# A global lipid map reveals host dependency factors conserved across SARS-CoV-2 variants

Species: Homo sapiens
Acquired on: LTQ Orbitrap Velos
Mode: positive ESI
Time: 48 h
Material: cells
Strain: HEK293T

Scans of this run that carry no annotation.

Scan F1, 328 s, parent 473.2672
#ProductMz,Intensity
240.9731,175
273.8835,266
281.2214,196
282.3423,262
317.9746,264
357.3376,481
385.9666,268
387.2334,180
387.9876,260
391.1394,344
408.8826,999
415.2304,221
416.3019,183
420.8988,357
442.5181,183
455.3870,790
456.6831,232
464.8832,843

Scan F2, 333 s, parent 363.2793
#ProductMz,Intensity
149.0240,14
266.2107,13
266.2239,17
266.2496,999
302.2265,422
327.3029,85
363.2799,130

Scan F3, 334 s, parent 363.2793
#ProductMz,Intensity
99.0847,18
149.0627,17
195.1494,19
247.0009,38
265.2151,16
266.3324,267
301.2129,30
302.1901,999
303.1103,10
326.6541,40
327.3158,452

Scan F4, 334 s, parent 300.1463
#ProductMz,Intensity
99.9952,8
100.0065,7
106.0661,8
127.9539,7
134.0667,7
161.1464,11
164.8700,7
164.9326,7
168.8154,11
249.9094,7
252.1748,7
268.2643,17
269.2682,12
282.2817,7
300.1461,999

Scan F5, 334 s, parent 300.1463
#ProductMz,Intensity
83.0451,51
108.9527,442
111.1509,146
117.0272,27
118.0920,22
129.0116,11
143.1342,78
175.0675,25
190.1901,28
199.2129,145
225.2384,41
238.2625,711
240.2970,177
241.2774,100
243.2055,182
281.2701,157
282.3416,606
283.3154,999

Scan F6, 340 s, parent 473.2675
#ProductMz,Intensity
188.0063,127
189.1511,83
240.9854,84
308.1914,165
331.1786,161
339.2847,228
373.2882,98
400.1360,185
408.9093,408
413.1726,187
415.1241,467
417.3874,244
423.3973,212
437.3924,217
438.3316,181
454.2558,296
455.5002,476
456.4620,999

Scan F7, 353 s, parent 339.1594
#ProductMz,Intensity
93.8820,11
95.0860,13
97.1016,12
99.9983,11
121.1016,12
135.1173,18
135.9241,12
138.9232,11
142.9393,758
180.9704,14
188.9908,11
229.9492,13
247.2411,16
282.7012,13
292.2751,11
314.0433,14
339.1592,999

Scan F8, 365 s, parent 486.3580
#ProductMz,Intensity
133.0287,31
177.1534,15
195.1188,12
272.2971,12
291.2793,36
311.0945,29
329.2692,16
345.0607,32
348.3713,28
359.2483,26
360.1751,56
399.2285,919
401.2188,24
426.3946,51
428.2924,32
451.5366,18
469.3318,999
477.2004,43

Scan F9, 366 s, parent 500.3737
#ProductMz,Intensity
171.1418,19
223.1462,10
229.1815,14
249.1109,11
271.2248,14
357.1680,21
358.3468,52
359.3488,999
367.4116,11
385.1729,33
399.3101,22
425.4590,12
441.2574,33
442.3175,25
473.9172,14
482.3416,123
483.4210,145

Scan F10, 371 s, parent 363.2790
#ProductMz,Intensity
266.2492,241
302.1977,18
302.2262,999
327.3021,46
363.2794,131

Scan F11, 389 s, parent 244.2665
#ProductMz,Intensity
123.1634,926
159.1771,876
162.1292,272
174.0938,751
216.2688,999

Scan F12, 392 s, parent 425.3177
#ProductMz,Intensity
117.0060,999
199.2088,11
214.1815,15
263.2160,12
279.2871,11
284.8466,11
306.3527,11
337.1920,13
343.2587,83
346.8701,16
352.3634,17
357.0054,11
361.4202,14
365.3777,49
367.3822,113
406.8392,18
407.4956,130
408.2726,98

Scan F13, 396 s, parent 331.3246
#ProductMz,Intensity
104.9931,22
106.0871,13
230.0459,12
246.8799,11
268.2654,126
269.2685,282
270.2717,999

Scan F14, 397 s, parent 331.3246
#ProductMz,Intensity
268.2658,166
269.2651,999
270.2493,354

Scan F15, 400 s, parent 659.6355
#ProductMz,Intensity
204.9885,136
329.3826,262
331.3754,163
347.2929,196
374.3125,159
459.1726,235
460.3026,162
506.5586,136
507.7182,137
516.3199,141
561.6328,204
574.4395,181
577.1174,197
578.0842,164
599.2477,307
641.6731,472
642.5852,999
643.3512,132

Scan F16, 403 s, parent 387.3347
#ProductMz,Intensity
81.0882,12
85.0881,16
148.9774,17
168.1674,18
197.1475,33
249.2179,16
255.2375,62
302.7529,46
323.7019,11
327.3670,40
328.3972,29
329.3532,999
351.2701,26
368.3757,21
369.3900,153
370.4565,52

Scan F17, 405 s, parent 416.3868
#ProductMz,Intensity
119.1349,121
158.9406,35
272.2875,50
281.3438,32
285.2231,53
286.2604,53
295.3335,93
297.2235,30
315.3454,28
325.2348,33
329.2796,999
355.4265,87
356.2885,30
357.3106,29
372.2569,25
374.2263,35
375.9539,63
399.3866,253

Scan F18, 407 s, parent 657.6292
#ProductMz,Intensity
268.2316,214
329.2833,999
377.3576,142
402.4155,142
465.2591,116
525.0947,116
537.4719,170
540.4650,117
542.3803,121
575.1199,129
597.2668,201
598.2192,358
599.2505,119
622.2692,117
639.0447,312
639.7648,125
640.5905,336
641.4937,355

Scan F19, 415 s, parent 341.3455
#ProductMz,Intensity
84.0590,999
85.0658,377
95.0625,13
112.1119,13
114.0725,228
115.1305,105
266.2784,27
267.3015,137
291.3367,22
322.3298,101
323.3490,63

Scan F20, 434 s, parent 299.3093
#ProductMz,Intensity
268.2652,999
268.3084,13
282.2809,166
299.3075,770

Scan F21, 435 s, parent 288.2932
#ProductMz,Intensity
70.9392,33
85.9925,85
106.1419,33
165.1177,100
168.1846,85
178.0923,48
183.2375,40
193.0903,68
228.2715,165
270.2847,999

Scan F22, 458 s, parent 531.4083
#ProductMz,Intensity
104.1073,31
105.1109,13
125.0008,10
184.0446,15
184.0494,14
184.0742,999
185.0778,361
186.0785,257
513.3984,17
531.4102,19

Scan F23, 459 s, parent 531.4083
#ProductMz,Intensity
124.9219,19
184.0333,999
185.0459,340
186.0461,110
472.3680,13
511.5290,23
512.4219,765
513.4255,379

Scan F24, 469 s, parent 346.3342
#ProductMz,Intensity
77.0852,129
96.0526,200
97.1068,296
107.0321,105
121.1395,560
127.1222,116
135.0654,833
136.1714,186
139.1025,144
153.1203,157
156.1961,673
157.1226,521
158.1431,111
170.1450,152
173.0999,248
270.3326,109
286.2182,700
328.3825,999

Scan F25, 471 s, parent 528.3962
#ProductMz,Intensity
104.1075,404
124.8480,51
149.8712,44
184.0743,999
217.7872,48
237.1145,44
284.8488,45
321.1128,46
422.6714,49
511.3917,201

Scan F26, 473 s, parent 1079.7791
#ProductMz,Intensity
104.1076,652
146.9827,36
184.0745,13
346.3353,19
491.3043,21
492.3105,999
493.3149,14
543.4172,10
551.3844,443

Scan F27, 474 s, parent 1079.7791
#ProductMz,Intensity
491.3646,11
492.3315,276
543.4152,65
551.3206,999
551.9601,911
632.4972,57

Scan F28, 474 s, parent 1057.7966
#ProductMz,Intensity
104.1076,575
125.0004,11
184.0437,14
184.0744,827
184.0950,16
258.1118,27
346.3351,21
511.3919,156
528.3959,17
529.2654,12
529.4026,999
529.5193,13
530.4045,15
543.4173,12

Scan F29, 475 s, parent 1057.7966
#ProductMz,Intensity
510.6577,10
511.4830,211
528.6896,84
529.7007,999
530.5418,15
543.4575,82
632.4787,302
998.7877,16

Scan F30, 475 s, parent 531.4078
#ProductMz,Intensity
104.1075,430
105.1107,107
184.0742,999
184.1046,15
185.0778,265
186.0788,58
258.1109,19
347.3391,22
453.3200,11
512.3947,107
513.3972,27
531.4086,75

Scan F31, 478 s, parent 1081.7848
#ProductMz,Intensity
104.1075,999
105.1108,179
146.9830,58
232.0710,17
324.0231,18
347.3376,24
413.2809,16
492.3103,655
493.3135,871
494.3163,443
511.3802,15
541.0656,15
551.3839,242
552.3863,366
553.3906,267
576.7695,14
952.1063,16
1058.4150,22

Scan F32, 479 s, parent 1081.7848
#ProductMz,Intensity
492.2630,236
493.2808,215
494.2934,78
543.4899,34
544.4426,56
545.4128,47
550.4498,30
551.4086,699
552.3666,999
553.3754,632
554.2820,19
632.5034,29
633.4653,65
634.4510,33

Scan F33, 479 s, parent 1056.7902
#ProductMz,Intensity
104.1075,721
184.0744,999
184.1562,23
210.1094,24
304.8848,24
329.3278,23
349.7086,25
354.2614,25
465.2692,23
510.3926,73
511.3883,57
528.3962,645
529.4021,585
608.1672,25
677.4344,28
781.0760,24
880.9495,25
949.5935,31

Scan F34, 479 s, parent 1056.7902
#ProductMz,Intensity
452.5058,10
510.4695,168
511.4542,118
528.4409,999
529.4371,933
530.4599,39
542.4772,114
543.5381,95
544.4836,15
630.5055,14
631.5138,168
632.5502,188
1038.8268,24

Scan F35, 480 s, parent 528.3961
#ProductMz,Intensity
96.9761,32
100.0216,26
104.1076,377
105.9678,26
106.0033,27
174.9715,27
184.0743,999
246.9691,35
289.8002,35
313.1324,27
314.6622,32
345.9379,29
409.2202,27
421.7296,30
459.2191,33
511.3861,78
517.0655,30

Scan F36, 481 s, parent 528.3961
#ProductMz,Intensity
184.0297,342
509.5169,47
510.4029,999
511.3911,257

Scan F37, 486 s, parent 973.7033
#ProductMz,Intensity
346.2646,139
426.2688,12
469.3207,212
485.7629,12
487.2457,999
488.1740,21
912.6588,73
955.8375,12

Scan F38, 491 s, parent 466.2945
#ProductMz,Intensity
120.9558,35
177.0394,17
194.9709,59
255.2587,11
346.3933,646
368.3135,224
386.3643,64
447.3765,22
448.3141,999
449.3340,140

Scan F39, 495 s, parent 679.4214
#ProductMz,Intensity
221.1639,28
291.2228,28
301.2560,38
353.3730,23
371.2652,46
401.2225,266
535.2798,29
619.0276,36
661.3993,999
662.4667,609

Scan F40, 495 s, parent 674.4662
#ProductMz,Intensity
323.3314,50
527.2443,144
531.4380,119
543.8995,80
545.1552,999
583.4313,213
589.3146,140
592.2476,85
599.9127,216
600.6720,276
601.4634,829
614.3918,68
615.5342,108
626.2839,71
639.5200,375
655.6401,145
656.5859,272
657.4927,480

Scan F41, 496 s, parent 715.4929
#ProductMz,Intensity
222.9932,278
233.0611,283
267.1576,183
312.3302,212
332.2901,209
516.2272,190
543.2854,256
567.4149,212
612.4389,360
629.2408,172
630.9636,204
633.0953,999
645.2576,272
654.6055,218
655.2086,401
659.4746,191
680.3099,244
698.3084,813

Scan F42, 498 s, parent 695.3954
#ProductMz,Intensity
182.8966,297
435.2803,313
439.1898,468
445.3630,490
491.5789,273
506.4253,947
507.5373,804
531.4873,594
551.5329,313
579.3500,446
603.5634,489
613.2125,999
621.5143,325
635.1882,314
637.1595,702
639.2809,298
677.6600,549
678.6024,606

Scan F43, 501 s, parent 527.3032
#ProductMz,Intensity
99.0970,20
106.1082,16
115.9650,16
121.0067,20
124.9748,21
149.0615,48
163.1125,234
170.8445,18
191.1003,23
195.9788,19
202.8935,22
319.3216,18
320.1847,28
365.1974,102
471.2434,38
527.3029,999

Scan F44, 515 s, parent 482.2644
#ProductMz,Intensity
104.1075,176
116.0730,10
123.9917,11
133.0867,18
167.9806,400
184.0745,27
185.9908,13
317.8494,12
324.0194,12
329.9723,11
341.9609,12
410.3839,13
421.2109,999
439.2183,53
482.2631,734

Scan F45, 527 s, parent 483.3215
#ProductMz,Intensity
125.0524,201
171.1010,456
184.7796,87
227.1261,999
237.2205,54
349.0856,120
372.2705,56
381.6713,95
401.2260,74
422.4323,55
423.3578,164
425.3373,102
447.4340,62
454.0701,84
458.1193,55
464.9924,99
465.6669,94
466.3873,519

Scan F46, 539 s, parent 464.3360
#ProductMz,Intensity
109.0483,20
171.1104,143
269.1163,15
309.3436,14
310.3596,330
372.3444,18
377.2316,883
390.4572,16
394.2852,14
401.1513,16
404.3182,39
406.1565,50
428.4577,20
432.2865,32
436.2625,16
446.2338,999
447.0876,203
455.8812,25

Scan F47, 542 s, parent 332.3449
#ProductMz,Intensity
70.1016,65
91.0033,241
129.0659,42
204.1433,144
212.2292,40
244.2696,66
247.1119,54
253.1429,140
254.0377,95
268.3004,182
274.3330,118
288.2488,193
290.1925,126
297.2542,58
304.3634,107
314.3238,999

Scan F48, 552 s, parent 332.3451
#ProductMz,Intensity
70.0458,126
106.0229,196
114.1126,64
115.0208,53
119.1143,160
120.0169,193
136.1780,51
171.1794,182
247.2165,473
251.1432,224
263.8272,86
290.3511,999
315.6835,366

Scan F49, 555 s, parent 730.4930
#ProductMz,Intensity
343.3770,33
379.1675,87
471.2810,33
489.1486,104
527.3364,114
543.7574,40
544.6201,128
545.2283,380
583.3743,392
600.4156,391
601.2496,999
639.4069,52
648.2532,35
655.7615,32
656.7364,56
657.5691,53
695.3876,48
713.4035,303

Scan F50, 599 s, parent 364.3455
#ProductMz,Intensity
121.1182,10
135.1559,12
136.0978,10
252.2226,24
271.3288,227
272.3380,999
273.0562,11
289.3315,71
290.3483,694
344.4195,18
345.4149,154
346.4041,557

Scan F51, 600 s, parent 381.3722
#ProductMz,Intensity
91.9399,852
119.0571,801
128.9540,904
133.1257,829
279.9682,859
317.3608,999
336.3380,864
336.9410,894

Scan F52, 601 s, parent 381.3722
#ProductMz,Intensity
81.0961,29
97.0538,27
165.1874,33
265.2935,26
271.3182,43
281.2168,30
289.2608,32
293.1487,42
294.9992,49
307.2883,84
321.0268,169
322.3614,77
323.2110,92
345.3512,64
346.2705,398
353.2754,29
363.3440,455
364.3673,999

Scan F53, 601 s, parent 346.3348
#ProductMz,Intensity
96.1316,27
97.1036,48
109.1371,33
115.0980,30
121.0765,61
122.1557,28
125.1370,26
135.0753,106
136.1711,68
149.1115,49
151.1683,23
157.1726,34
254.2956,372
271.3194,234
272.3125,999
290.2507,146
327.3533,32
328.3772,60

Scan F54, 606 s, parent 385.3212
#ProductMz,Intensity
324.2527,15
324.3275,999
385.3208,995

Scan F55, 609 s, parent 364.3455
#ProductMz,Intensity
103.0640,13
148.9631,30
150.1705,23
172.2225,12
192.1780,13
247.0289,11
253.2758,56
254.2730,201
266.1754,12
270.2109,38
271.2715,238
272.2992,999
280.2628,12
290.2961,727
304.1604,12
344.4129,20
345.3821,179
346.3549,655

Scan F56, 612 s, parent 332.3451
#ProductMz,Intensity
69.9986,14
107.0708,90
169.2034,69
204.1081,21
246.9830,102
249.1628,16
250.0669,74
250.9610,32
253.8127,58
255.0917,23
274.0532,21
286.1424,40
287.3171,89
288.2530,78
296.0198,16
313.3031,999
314.3465,259
315.1895,63

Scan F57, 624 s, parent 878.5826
#ProductMz,Intensity
471.4514,69
527.3551,234
579.6702,40
583.5927,60
636.7983,79
637.4628,109
675.5759,117
692.2673,72
693.3079,592
731.4969,599
747.3383,94
748.0917,143
749.2014,999
787.6043,78
804.8937,75
818.9266,87
843.6004,130
861.9048,44

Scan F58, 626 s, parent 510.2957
#ProductMz,Intensity
104.1076,69
110.8421,13
167.9807,422
184.0753,22
185.9929,25
188.0715,17
205.0589,13
273.9517,15
424.7295,14
449.2428,999
460.4321,14
467.2514,70
481.4395,15
493.8942,14
506.0292,14
510.2950,881

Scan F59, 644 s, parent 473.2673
#ProductMz,Intensity
256.2930,67
269.2545,164
311.1725,96
315.3878,93
329.2183,334
341.2850,87
357.2482,171
362.9180,122
390.4297,166
391.1598,180
408.9102,160
415.1993,249
417.1658,817
429.2418,93
431.3167,177
437.5298,65
455.4810,142
456.3755,999

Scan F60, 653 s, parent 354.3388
#ProductMz,Intensity
103.0360,95
116.0947,24
123.0761,31
126.0808,34
175.1379,78
180.0385,26
253.2157,35
256.3003,30
267.0205,51
281.2816,38
294.3528,136
295.3095,54
296.9491,23
301.2966,22
309.3313,59
312.3411,999
320.3241,22
336.3546,977

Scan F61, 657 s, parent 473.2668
#ProductMz,Intensity
311.3212,157
341.2339,166
348.9224,75
357.2315,248
367.2417,90
368.2350,134
389.2037,124
399.2982,96
405.4440,300
407.9298,76
414.1625,104
415.2382,484
416.1790,77
417.2888,563
430.4124,83
436.3547,123
441.3103,135
456.3622,999

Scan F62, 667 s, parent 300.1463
#ProductMz,Intensity
150.8683,5
197.9409,5
208.2464,5
224.0367,6
268.2651,23
269.2699,10
300.1466,999

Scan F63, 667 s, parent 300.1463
#ProductMz,Intensity
88.1165,17
125.1269,22
133.0949,36
179.1325,23
184.0520,18
215.2255,44
229.1699,52
239.1914,54
240.2836,49
241.0505,18
243.2264,17
265.2033,71
273.1746,16
282.2299,999
283.3021,490

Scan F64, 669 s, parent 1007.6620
#ProductMz,Intensity
701.3793,349
770.6356,252
836.3557,226
837.6061,197
867.4150,250
905.6379,235
914.5430,180
919.2321,168
922.3421,999
925.7382,726
947.7657,355
949.2666,240
949.9721,285
952.0402,403
963.4020,156
964.1921,157
978.4452,192
990.2238,217

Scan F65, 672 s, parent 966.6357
#ProductMz,Intensity
343.3566,97
517.0595,192
630.2698,141
761.7156,229
802.5827,106
849.9937,99
858.7834,152
872.1169,138
881.3830,999
884.5814,565
906.8614,195
908.2267,103
908.9797,133
922.6707,100
924.5636,228
931.4709,404
948.5330,117
949.1712,97

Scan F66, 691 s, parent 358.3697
#ProductMz,Intensity
88.0570,45
106.0994,91
128.0516,12
145.0374,46
200.0175,27
265.1989,18
266.3154,130
296.2407,93
297.2096,33
298.2713,38
298.9181,29
326.3635,14
339.3987,105
340.3884,999
341.3738,70

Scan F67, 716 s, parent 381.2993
#ProductMz,Intensity
380.3519,999
380.3893,14
380.4238,16
380.4395,8
381.1878,6
381.3007,339
381.3518,252
381.3914,7

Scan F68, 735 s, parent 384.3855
#ProductMz,Intensity
102.1253,77
111.1408,74
128.0579,127
131.0647,92
145.1394,92
211.2531,67
213.2135,64
227.2218,265
279.3098,102
295.3109,94
299.0406,94
303.0848,91
324.3668,161
328.3985,151
343.3683,107
350.4074,68
366.3080,999
367.3193,186

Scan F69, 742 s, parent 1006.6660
#ProductMz,Intensity
599.2239,72
635.3646,60
653.2894,238
675.4797,53
707.9942,100
709.2352,456
731.6257,66
746.8220,60
747.5471,119
763.4323,53
764.0817,68
765.2498,999
766.1516,75
803.5692,134
820.5458,450
821.3805,530
876.9069,53
962.4034,54

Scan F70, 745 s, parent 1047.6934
#ProductMz,Intensity
257.0846,186
634.2567,156
677.4338,221
685.9249,117
691.3152,287
734.3542,179
783.1959,137
961.2680,127
962.7749,344
964.0018,146
965.4681,512
976.3773,999
990.2161,212
1011.6609,195
1022.6086,378
1025.2108,287
1030.2882,205
1030.9685,643

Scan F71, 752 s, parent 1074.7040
#ProductMz,Intensity
291.0780,80
325.2692,194
436.3181,210
715.8244,184
771.1125,165
792.6653,207
847.3582,465
848.4396,999
904.6197,542
958.6345,175
959.6418,100
960.7845,127
987.3973,167
992.1270,87
993.2138,252
1014.3417,378
1015.0162,174
1044.6094,155

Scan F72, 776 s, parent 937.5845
#ProductMz,Intensity
259.1924,68
629.4679,104
637.4710,607
659.4448,999
661.3802,141

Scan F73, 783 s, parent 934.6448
#ProductMz,Intensity
527.5703,196
637.0200,67
637.6219,126
692.8062,314
693.5435,320
694.2068,88
731.5657,536
747.6097,115
748.8738,896
749.5052,999
787.5699,181
804.5322,142
805.6682,120
860.8607,69
861.6641,120
874.7018,171
876.5367,66
899.6052,623

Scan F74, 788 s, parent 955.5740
#ProductMz,Intensity
419.3039,86
491.3139,90
647.5144,140
654.5204,67
657.3747,76
663.3375,565
677.4969,999
695.5317,270
815.5630,103
843.4699,67
870.4850,121
873.4752,129
895.5026,69
899.6579,367
913.7398,152
924.2463,139
925.6390,330
927.7272,66
